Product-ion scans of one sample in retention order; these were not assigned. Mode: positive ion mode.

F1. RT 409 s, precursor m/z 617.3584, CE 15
617.362   999, 120.081   638, 226.120   466, 611.313   449, 576.704   381, 120.066   365, 596.045   340, 593.560   310, 602.283   310, 599.732   302, 141.105   285, 406.139   281, 199.090   268, 185.095   256, 605.599   231, 601.300   230, 494.246   226, 521.123   226, 254.165   222, 483.223   222, 196.142   218, 292.143   218, 585.785   218, 314.129   214, 455.223   214, 313.051   205, 328.131   201, 385.067   201

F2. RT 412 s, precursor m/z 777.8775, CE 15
227.065   999, 102.057   556, 316.115   425, 751.618   422, 776.318   356, 387.149   334, 217.080   324, 159.076   318, 764.198   315, 777.880   315, 316.109   312, 736.343   305, 694.341   292, 244.094   287, 522.235   276, 635.271   264, 769.886   264, 129.099   258, 776.370   257, 690.367   245, 288.118   240, 501.787   235, 764.393   233, 737.327   231, 634.815   229, 766.373   217, 633.263   213, 706.531   213

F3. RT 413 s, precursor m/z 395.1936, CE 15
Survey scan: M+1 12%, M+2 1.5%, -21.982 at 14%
279.084   999, 356.120   874, 382.098   501, 379.194   177, 250.148   172, 361.187   170, 349.180   167, 303.140   134, 340.165   130, 188.071   121, 241.990   121, 149.032   112, 282.139   105, 176.080   103, 120.082   101, 216.093   96, 317.060   96, 336.083   92, 166.093   89, 280.133   89, 172.084   87, 281.038   87, 295.045   87, 173.072   85, 204.080   85, 163.113   83, 391.161   83, 329.030   80

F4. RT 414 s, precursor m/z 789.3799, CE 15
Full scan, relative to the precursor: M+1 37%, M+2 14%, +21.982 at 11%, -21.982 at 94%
789.382   999, 745.359   263, 727.343   175, 129.101   169, 715.342   137, 728.342   129, 441.102   100, 462.283   99, 746.347   76, 774.531   75, 728.357   75, 748.354   74, 783.910   71, 693.605   66, 780.388   64, 710.324   63, 577.302   63, 745.338   62, 746.370   61, 701.729   59, 673.585   59, 421.221   58, 781.384   57, 716.354   56, 361.184   56, 430.217   56, 744.026   56, 462.271   55

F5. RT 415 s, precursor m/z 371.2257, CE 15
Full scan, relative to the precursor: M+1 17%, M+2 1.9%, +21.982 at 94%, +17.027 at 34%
129.103   999, 176.072   570, 270.311   570, 301.997   508, 365.925   473, 139.096   456, 183.127   456, 331.675   456, 133.088   447, 197.162   447, 353.035   447, 220.135   430, 340.833   403, 138.009   386, 167.118   386, 329.705   377, 310.179   368, 212.030   359, 300.895   359, 130.871   350, 221.977   350, 113.044   342, 192.088   342, 136.063   333, 136.041   324, 189.868   324, 250.838   324, 297.191   324

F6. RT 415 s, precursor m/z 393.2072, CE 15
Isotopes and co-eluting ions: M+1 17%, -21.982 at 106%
393.207   999

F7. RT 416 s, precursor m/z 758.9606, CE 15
245.076   999, 706.310   859, 227.065   833, 756.169   728, 683.303   673, 112.041   607, 757.372   555, 692.577   553, 753.797   536, 288.112   484, 286.102   481, 721.021   476, 754.614   470, 329.153   465, 742.725   460, 745.342   454, 288.121   441, 756.785   432, 408.870   416, 398.172   399, 736.562   399, 423.214   394, 547.621   388, 581.759   384, 197.126   383, 256.074   378, 187.069   378, 240.095   378

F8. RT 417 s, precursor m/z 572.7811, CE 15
512.514   999, 507.007   971, 508.469   708, 479.259   700, 551.885   631, 398.176   624, 511.263   624, 507.252   603, 507.266   520, 570.284   520, 435.896   513, 136.076   472, 486.247   472, 511.524   458, 474.499   451, 110.071   441, 552.630   423, 136.064   402, 120.080   391, 185.090   389, 253.026   389, 487.229   389, 527.691   381, 568.832   381, 394.865   375, 369.720   368, 415.258   368, 511.769   368

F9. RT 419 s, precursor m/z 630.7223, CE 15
630.730   999, 630.714   611, 129.103   457, 576.973   239, 621.192   232, 442.339   230, 587.391   211, 159.092   210, 555.693   208, 525.659   206, 592.903   201, 576.707   199, 583.890   199, 110.071   197, 567.092   186, 582.986   185, 610.202   185, 580.329   182, 508.277   178, 523.808   178, 590.106   178, 608.122   178, 241.085   175, 588.538   175, 508.160   173, 577.306   168, 595.300   168, 566.100   163

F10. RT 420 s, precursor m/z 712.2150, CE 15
710.696   999, 129.102   912, 665.943   474, 185.092   429, 645.954   404, 706.016   404, 622.318   363, 671.583   351, 634.904   333, 597.308   316, 639.151   306, 664.738   293, 613.339   292, 613.993   283, 544.307   277, 709.295   272, 620.003   262, 656.680   259, 655.783   252, 240.132   251, 681.614   242, 622.344   239, 671.253   239, 664.107   232, 664.967   232, 528.267   231, 619.275   229, 601.326   222

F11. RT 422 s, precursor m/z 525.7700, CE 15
491.412   999, 110.072   820, 334.182   589, 227.115   549, 112.087   519, 417.712   502, 282.107   479, 508.804   462, 136.077   439, 156.892   427, 522.268   416, 129.102   399, 212.059   399, 292.130   375, 365.107   306, 196.077   300, 232.033   294, 439.248   289, 484.885   289, 181.098   283, 344.127   283, 389.721   283, 269.155   277, 290.155   271, 144.081   266, 397.174   266, 226.156   265, 496.243   260

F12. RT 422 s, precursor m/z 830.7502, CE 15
483.062   999, 483.076   210, 129.104   171, 484.067   157, 142.948   150, 828.699   141, 690.341   118, 676.682   100, 461.081   90, 778.391   89, 465.054   83, 714.362   80, 313.189   79, 628.323   78, 661.825   76, 821.419   74, 381.121   73, 815.383   73, 724.219   72, 398.741   71, 805.128   70, 762.886   68, 370.784   67, 728.960   64, 801.903   64, 663.643   63, 110.074   62, 827.107   62

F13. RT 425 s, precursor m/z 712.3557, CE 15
712.347   999, 129.103   949, 709.507   806, 635.384   700, 660.988   631, 616.721   589, 690.675   582, 675.342   577, 672.727   575, 704.111   561, 621.796   547, 625.571   512, 704.817   504, 708.639   504, 710.835   498, 138.056   484, 709.654   484, 615.273   476, 578.303   462, 681.331   462, 410.216   456, 681.631   456, 685.844   456, 706.356   456, 709.920   456, 636.967   448, 269.137   441, 672.657   441

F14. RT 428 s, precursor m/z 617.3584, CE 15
617.357   999, 129.104   119, 555.360   115, 136.074   109, 399.227   102, 596.261   91, 253.168   89, 136.079   82, 490.251   81, 557.895   75, 599.356   75, 600.361   65, 349.249   64, 301.147   63, 357.162   61, 112.087   60, 602.764   58, 577.971   57, 584.307   55, 423.240   54, 493.168   54, 533.714   54, 335.053   53, 422.205   50, 587.776   49, 605.403   49, 358.208   48, 412.227   47

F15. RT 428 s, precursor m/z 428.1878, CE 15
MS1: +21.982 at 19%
248.125   999, 255.060   477, 255.066   437, 136.064   428, 250.140   161, 249.129   160, 428.193   160, 129.103   122, 169.133   108, 413.288   104, 110.071   104, 373.450   90, 337.056   86, 310.071   84, 120.083   81, 141.106   79, 213.056   75, 222.044   75, 346.770   70, 121.088   68, 382.684   68, 309.046   66, 373.699   66, 326.164   65, 326.905   65, 152.972   63, 313.177   63, 213.069   61

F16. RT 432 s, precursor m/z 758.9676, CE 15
227.065   999, 316.117   887, 708.370   473, 129.105   470, 126.055   438, 387.150   434, 112.040   422, 586.347   356, 258.107   342, 731.279   339, 133.061   323, 130.104   313, 316.106   300, 683.297   299, 136.076   289, 169.098   278, 141.101   278, 199.071   275, 698.690   275, 742.506   273, 286.101   265, 129.100   261, 576.643   259, 133.065   253, 595.077   247, 141.065   242, 159.074   236, 493.119   236

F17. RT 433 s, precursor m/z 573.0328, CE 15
573.027   999, 511.769   657, 511.274   597, 511.758   543, 531.608   409, 573.039   383, 511.260   377, 508.257   366, 512.012   342, 120.082   330, 110.073   315, 455.949   303, 129.102   301, 284.176   291, 383.210   268, 470.286   268, 202.101   263, 563.621   263, 211.121   256, 475.838   256, 496.937   256, 534.301   256, 562.281   256, 510.924   244, 557.273   244, 507.754   240, 298.844   232, 499.802   224

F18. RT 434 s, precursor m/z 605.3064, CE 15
605.303   999, 596.795   454, 120.081   425, 597.302   247, 548.286   154, 597.289   134, 602.573   77, 520.243   67, 518.268   63, 597.795   57, 458.295   56, 600.909   56, 195.077   55, 538.936   54, 373.456   52, 525.288   52, 544.302   51, 305.073   51, 115.089   50, 525.782   49, 540.216   49, 344.173   49, 365.195   49, 341.296   49, 255.277   47, 235.122   45, 305.134   45, 110.069   45

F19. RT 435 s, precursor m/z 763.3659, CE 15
763.369   999, 136.077   242, 679.722   236, 686.729   217, 718.316   217, 754.872   208, 720.341   196, 676.020   192, 741.066   192, 740.873   186, 748.311   185, 621.764   183, 665.277   177, 754.898   173, 665.300   168, 699.676   163, 756.340   163, 756.586   161, 743.340   158, 572.287   150, 733.369   150, 597.946   148, 726.562   148, 715.019   138, 760.437   138, 711.998   138, 747.541   136, 707.358   136

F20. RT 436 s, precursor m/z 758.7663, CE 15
129.103   999, 133.060   671, 227.063   648, 316.111   596, 387.150   409, 159.078   405, 288.120   290, 717.689   279, 130.050   271, 748.366   271, 753.540   267, 756.380   266, 316.118   261, 102.054   250, 245.072   249, 258.109   237, 187.074   235, 226.118   235, 199.072   228, 683.364   225, 245.083   208, 129.064   206, 112.040   204, 284.125   202, 141.103   199, 125.068   191, 144.065   187, 752.349   186

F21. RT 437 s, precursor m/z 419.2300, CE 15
136.062   999, 129.102   412, 120.082   254, 285.093   178, 315.107   161, 394.980   145, 238.052   142, 119.034   138, 213.123   138, 242.128   134, 226.001   132, 375.173   132, 158.083   127, 375.017   117, 369.036   117, 172.088   115, 269.948   110, 177.113   108, 393.998   108, 231.076   102, 318.116   102, 337.030   100, 120.077   99, 131.061   98, 378.199   98, 372.693   96, 243.058   93, 337.124   93

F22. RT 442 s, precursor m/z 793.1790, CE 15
316.119   999, 785.998   985, 726.667   813, 611.140   792, 759.973   765, 701.567   730, 681.629   723, 790.163   709, 786.567   695, 129.103   674, 602.315   653, 747.651   646, 756.092   646, 769.037   639, 789.774   639, 790.741   612, 722.364   577, 456.172   556, 520.779   556, 138.020   535, 227.062   531, 746.573   528, 217.117   514, 754.399   514, 762.779   514, 390.202   507, 632.154   507, 694.340   507

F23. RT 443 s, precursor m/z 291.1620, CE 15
278.057   999, 194.071   343, 146.051   318, 277.088   311, 166.075   286, 238.059   267, 267.101   267, 105.068   248, 172.869   235, 170.130   229, 223.099   229, 130.925   227, 174.018   216, 278.065   212, 152.059   210, 153.064   210, 222.073   210, 116.975   197, 225.174   191, 132.065   184, 133.022   184, 224.079   178, 145.046   172, 239.148   172, 268.103   172, 277.141   172, 127.991   165, 136.076   165

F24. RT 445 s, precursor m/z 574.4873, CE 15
129.102   999, 557.497   255, 235.083   233, 130.048   230, 571.294   221, 563.626   216, 184.109   213, 572.331   209, 156.114   196, 532.224   189, 526.942   179, 103.056   177, 190.213   177, 136.074   175, 182.045   175, 134.910   172, 209.093   170, 226.118   170, 193.192   162, 159.093   158, 460.233   158, 547.219   158, 224.958   153, 563.244   153, 430.766   150, 540.649   150, 336.164   141, 477.694   141

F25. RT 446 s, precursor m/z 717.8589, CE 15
717.854   999, 681.338   997, 696.223   601, 596.268   540, 680.034   479, 669.346   421, 185.092   391, 129.063   378, 564.285   373, 710.722   360, 682.286   356, 317.171   342, 656.719   334, 652.219   316, 714.152   316, 414.242   303, 568.626   299, 239.142   294, 474.676   294, 531.263   290, 691.328   272, 649.380   268, 690.008   268, 141.098   263, 606.630   259, 165.102   255, 231.095   255, 344.147   255

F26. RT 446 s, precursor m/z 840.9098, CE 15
806.836   999, 821.249   828, 836.699   699, 746.072   653, 824.463   576, 685.851   566, 808.503   554, 840.917   526, 800.023   520, 836.041   508, 837.100   502, 806.313   497, 801.693   479, 136.078   468, 790.218   456, 771.305   451, 837.695   451, 814.648   445, 834.871   422, 788.352   416, 381.085   410, 774.623   410, 800.552   410, 701.336   404, 775.267   398, 295.148   370, 833.734   370, 800.383   360

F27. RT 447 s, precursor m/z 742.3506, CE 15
700.188   999, 612.301   846, 655.510   735, 129.104   664, 735.651   646, 724.079   640, 661.661   636, 698.247   624, 603.577   611, 679.496   594, 709.961   582, 732.866   570, 733.518   570, 726.217   552, 676.877   546, 740.518   546, 285.142   534, 647.361   511, 664.975   505, 734.837   488, 733.142   470, 661.987   453, 682.712   452, 703.307   447, 689.600   441, 725.824   441, 738.700   441, 159.089   429

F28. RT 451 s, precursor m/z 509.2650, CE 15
254.157   999, 129.102   922, 304.066   825, 283.154   767, 110.073   755, 398.171   733, 454.508   732, 491.284   685, 244.078   674, 361.180   674, 207.084   662, 138.067   639, 370.249   604, 451.494   604, 474.247   604, 120.083   593, 337.660   581, 130.052   558, 304.195   534, 170.060   523, 228.085   523, 326.758   523, 464.880   523, 299.173   511, 459.545   511, 233.066   500, 308.818   500, 468.161   500

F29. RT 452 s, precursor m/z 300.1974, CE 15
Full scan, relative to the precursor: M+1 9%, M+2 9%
145.048   999, 202.110   977, 237.161   449, 160.059   385, 282.185   314, 102.089   300, 113.983   285, 172.861   285, 188.865   271, 143.070   264, 204.109   257, 184.166   250, 217.055   235, 220.041   235, 235.081   235, 173.863   228, 216.013   221, 140.983   214, 159.065   214, 240.149   200, 136.964   193, 209.875   193, 258.183   193, 202.061   178, 130.999   171, 174.994   171, 183.980   171, 192.838   171

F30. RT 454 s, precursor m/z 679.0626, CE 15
129.102   999, 655.742   329, 655.939   328, 656.142   319, 226.119   288, 661.542   239, 213.086   222, 240.134   208, 655.540   203, 635.318   203, 656.344   200, 655.950   197, 635.718   148, 679.061   126, 585.249   109, 185.090   106, 638.730   97, 661.349   89, 661.735   81, 208.108   81, 129.067   76, 658.141   75, 657.943   75, 638.927   73, 209.091   73, 661.143   66, 635.120   66, 679.071   65

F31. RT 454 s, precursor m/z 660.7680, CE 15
129.102   999, 656.143   559, 658.834   513, 660.767   300, 240.134   275, 655.952   253, 226.118   243, 655.745   239, 655.539   203, 638.724   138, 655.733   137, 185.091   132, 213.090   129, 635.321   126, 585.249   124, 635.918   122, 656.347   107, 655.933   105, 635.723   99, 657.936   99, 656.363   99, 139.087   99, 635.520   96, 130.049   91, 195.075   88, 222.121   86, 442.226   84, 102.055   83

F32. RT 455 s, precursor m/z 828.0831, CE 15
828.083   999, 129.103   208, 773.893   66, 825.250   65, 810.579   60, 774.137   58, 810.744   54, 825.417   53, 226.119   53, 810.911   47, 826.424   46, 810.410   45, 213.087   45, 825.081   43, 185.093   38, 774.395   36, 825.583   36, 240.133   34, 773.636   31, 222.124   27, 824.918   26, 209.092   26, 822.412   26, 745.627   26, 745.379   22, 195.077   22, 171.077   21, 819.431   21

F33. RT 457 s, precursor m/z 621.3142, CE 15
129.103   999, 240.134   235, 226.118   209, 213.087   148, 209.093   146, 585.246   115, 185.091   102, 208.108   94, 240.097   85, 205.096   77, 216.136   74, 157.098   73, 222.125   68, 619.050   68, 155.082   68, 139.086   66, 198.124   63, 129.065   61, 180.112   60, 344.125   56, 140.071   55, 102.055   54, 152.144   48, 199.071   48, 141.103   48, 434.201   47, 167.082   47, 183.150   46

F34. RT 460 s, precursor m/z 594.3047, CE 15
129.103   999, 226.119   255, 185.092   244, 136.075   180, 240.133   171, 130.106   142, 167.083   140, 102.054   132, 574.083   129, 152.146   124, 591.815   119, 195.112   115, 454.853   110, 130.051   96, 180.113   93, 110.073   90, 205.095   88, 495.280   87, 120.080   84, 127.089   83, 533.487   82, 240.140   82, 231.156   81, 512.457   78, 222.122   78, 112.075   77, 192.115   77, 382.146   76

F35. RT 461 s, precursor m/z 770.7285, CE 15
770.721   999, 129.102   827, 732.807   359, 741.602   213, 644.267   195, 741.639   186, 226.120   172, 641.303   160, 659.835   151, 672.804   151, 638.687   148, 764.401   143, 665.356   140, 764.581   136, 759.214   133, 227.066   125, 638.934   125, 756.104   125, 166.058   125, 167.082   124, 715.584   121, 724.377   121, 750.057   121, 497.059   119, 723.774   119, 662.066   118, 726.949   118, 737.832   116

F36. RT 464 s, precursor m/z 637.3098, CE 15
631.302   999, 634.832   628, 614.339   536, 510.258   487, 626.739   455, 571.643   435, 195.111   415, 560.308   407, 499.037   391, 543.154   383, 129.104   377, 136.077   370, 169.096   338, 588.115   334, 631.648   314, 582.305   310, 578.212   306, 344.124   298, 580.934   294, 591.159   286, 155.082   283, 153.063   274, 217.923   262, 448.709   262, 573.303   258, 506.257   254, 514.916   254, 406.212   242

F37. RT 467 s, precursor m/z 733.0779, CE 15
129.102   999, 656.934   335, 722.921   318, 725.218   284, 730.789   279, 681.348   263, 713.495   263, 730.649   261, 711.790   252, 648.171   241, 556.268   238, 692.783   238, 728.082   232, 728.714   232, 240.131   230, 641.319   227, 687.151   225, 733.085   225, 690.345   223, 671.147   220, 652.665   218, 710.072   214, 683.736   212, 718.032   212, 709.640   207, 706.345   204, 715.848   198, 730.501   198

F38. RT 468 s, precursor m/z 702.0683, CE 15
129.103   999, 655.948   442, 682.348   407, 655.753   360, 657.334   354, 645.350   329, 661.747   329, 226.121   322, 213.086   308, 695.342   289, 657.536   284, 694.648   277, 635.317   266, 692.354   249, 195.110   247, 530.149   247, 649.097   247, 700.219   245, 240.134   242, 636.814   242, 690.202   230, 167.082   223, 313.182   223, 639.911   221, 689.758   219, 342.127   216, 679.548   214, 695.132   214

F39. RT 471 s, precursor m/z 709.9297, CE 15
129.103   999, 655.742   427, 655.941   420, 656.144   354, 226.118   293, 656.343   200, 213.086   182, 240.134   175, 709.929   173, 661.342   153, 655.536   146, 185.092   140, 209.092   136, 661.536   129, 585.252   128, 222.123   127, 638.926   114, 216.134   110, 707.642   107, 652.343   106, 195.113   105, 707.503   103, 129.067   100, 707.352   93, 707.786   93, 344.126   89, 661.143   89, 652.542   87

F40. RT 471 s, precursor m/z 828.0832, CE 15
828.085   999, 129.102   187, 773.894   55, 774.143   55, 826.422   53, 825.412   52, 240.133   52, 825.081   51, 825.250   46, 226.120   43, 825.234   41, 810.750   33, 185.091   31, 774.387   29, 810.573   28, 810.419   26, 213.086   26, 745.374   21, 769.641   21, 807.742   20, 773.654   20, 773.632   20, 824.924   19, 337.149   19, 825.584   19, 129.066   18, 824.908   17, 313.188   17

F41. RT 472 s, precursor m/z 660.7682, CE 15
129.103   999, 658.839   439, 243.096   388, 213.088   311, 314.133   305, 102.055   304, 456.211   295, 655.542   280, 655.951   267, 243.101   266, 218.077   257, 656.143   238, 385.172   215, 648.334   205, 635.716   182, 639.321   179, 167.080   168, 139.087   165, 656.538   165, 638.724   160, 120.080   159, 226.115   156, 110.072   151, 205.095   150, 655.745   146, 585.242   145, 596.786   145, 653.267   144

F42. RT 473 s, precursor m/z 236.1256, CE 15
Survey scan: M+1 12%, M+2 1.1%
132.904   999, 150.915   945, 133.914   727, 126.014   489, 157.078   478, 192.156   456, 152.097   423, 236.129   423, 149.908   369, 177.047   348, 209.082   312, 122.106   282, 211.130   282, 209.090   259, 106.065   239, 179.009   239, 191.059   239, 103.053   228, 192.106   228, 123.014   217, 167.077   217, 215.018   217, 221.019   217, 177.897   206, 165.926   195, 152.091   185, 194.156   174, 136.894   172

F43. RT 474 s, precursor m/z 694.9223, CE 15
129.102   999, 655.740   685, 655.726   371, 641.189   343, 661.536   322, 496.608   293, 691.385   282, 655.549   273, 681.537   263, 153.102   249, 643.029   247, 655.531   235, 692.771   231, 681.706   229, 657.742   217, 645.192   215, 652.743   213, 659.051   210, 283.104   208, 629.535   203, 680.178   203, 685.630   203, 167.082   201, 638.404   199, 649.084   197, 675.831   190, 652.342   189, 691.209   187

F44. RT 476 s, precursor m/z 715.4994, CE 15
129.103   999, 688.370   446, 129.106   440, 647.123   358, 663.755   358, 624.312   337, 675.161   297, 660.101   280, 601.276   259, 636.744   259, 208.110   257, 241.080   248, 296.128   248, 708.330   238, 110.071   235, 541.249   232, 709.791   232, 480.753   230, 481.551   230, 181.096   227, 649.074   227, 199.106   219, 636.106   219, 324.122   216, 685.703   216, 668.050   211, 688.120   211, 655.552   206

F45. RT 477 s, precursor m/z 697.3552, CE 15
665.319   999, 688.772   703, 685.640   674, 129.104   659, 662.947   633, 104.056   615, 689.273   591, 691.073   518, 167.083   491, 693.963   480, 185.091   479, 388.203   479, 611.088   479, 645.952   467, 686.324   461, 675.739   449, 660.365   443, 682.645   438, 672.149   431, 368.200   423, 643.197   420, 652.825   420, 665.036   414, 644.276   408, 243.133   402, 440.211   396, 155.120   390, 477.919   390

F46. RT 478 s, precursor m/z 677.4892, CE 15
129.102   999, 677.489   956, 226.116   276, 675.414   247, 661.677   202, 664.922   200, 624.325   197, 655.942   190, 674.628   185, 519.285   185, 120.080   182, 655.346   178, 674.858   177, 675.493   163, 197.163   159, 585.251   159, 136.076   154, 381.665   154, 644.491   151, 130.105   150, 642.526   147, 569.250   146, 666.344   143, 673.640   142, 675.195   140, 649.083   139, 605.913   135, 642.685   135

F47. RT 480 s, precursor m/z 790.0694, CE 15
790.064   999, 787.726   785, 129.103   664, 226.119   459, 788.402   322, 751.813   276, 198.088   274, 758.334   245, 665.048   243, 788.377   240, 716.623   238, 766.886   236, 786.390   236, 787.757   218, 765.636   214, 491.226   209, 678.943   207, 722.349   207, 171.112   198, 227.066   196, 769.747   193, 744.322   184, 787.958   184, 755.046   182, 760.464   180, 771.537   180, 762.589   179, 772.749   178

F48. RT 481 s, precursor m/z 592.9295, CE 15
129.103   999, 185.092   185, 120.081   137, 207.111   133, 213.088   131, 226.116   130, 575.303   126, 187.145   115, 590.839   102, 240.132   97, 168.104   96, 226.125   95, 129.066   92, 367.854   92, 542.480   91, 572.348   90, 212.100   90, 531.265   88, 200.143   87, 197.093   86, 445.221   86, 556.719   84, 195.116   83, 524.912   81, 583.613   80, 539.032   77, 212.105   77, 423.720   76

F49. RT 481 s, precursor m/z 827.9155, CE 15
129.102   999, 827.915   762, 798.109   580, 777.657   485, 185.094   471, 777.965   463, 808.374   437, 811.065   433, 523.494   423, 823.438   423, 775.226   418, 822.345   396, 189.052   390, 765.617   385, 793.779   385, 203.099   380, 240.096   380, 543.280   376, 622.656   371, 765.401   371, 613.028   361, 729.938   357, 802.663   357, 779.683   342, 785.326   342, 809.049   342, 825.623   338, 627.303   333

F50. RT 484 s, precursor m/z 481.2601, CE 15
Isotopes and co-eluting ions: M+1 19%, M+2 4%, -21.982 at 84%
481.260   999

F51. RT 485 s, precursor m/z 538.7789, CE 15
481.261   999, 523.273   949, 102.055   546, 129.103   496, 433.182   467, 456.678   467, 136.079   440, 348.707   431, 384.238   410, 225.107   395, 275.156   388, 145.064   381, 338.043   381, 263.031   359, 466.882   359, 181.097   352, 412.705   352, 518.028   352, 278.174   338, 525.237   338, 397.242   331, 369.029   323, 501.874   316, 155.049   309, 256.976   309, 261.038   309, 362.047   309, 412.124   309

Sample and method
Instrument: Waters SYNAPT G2-S
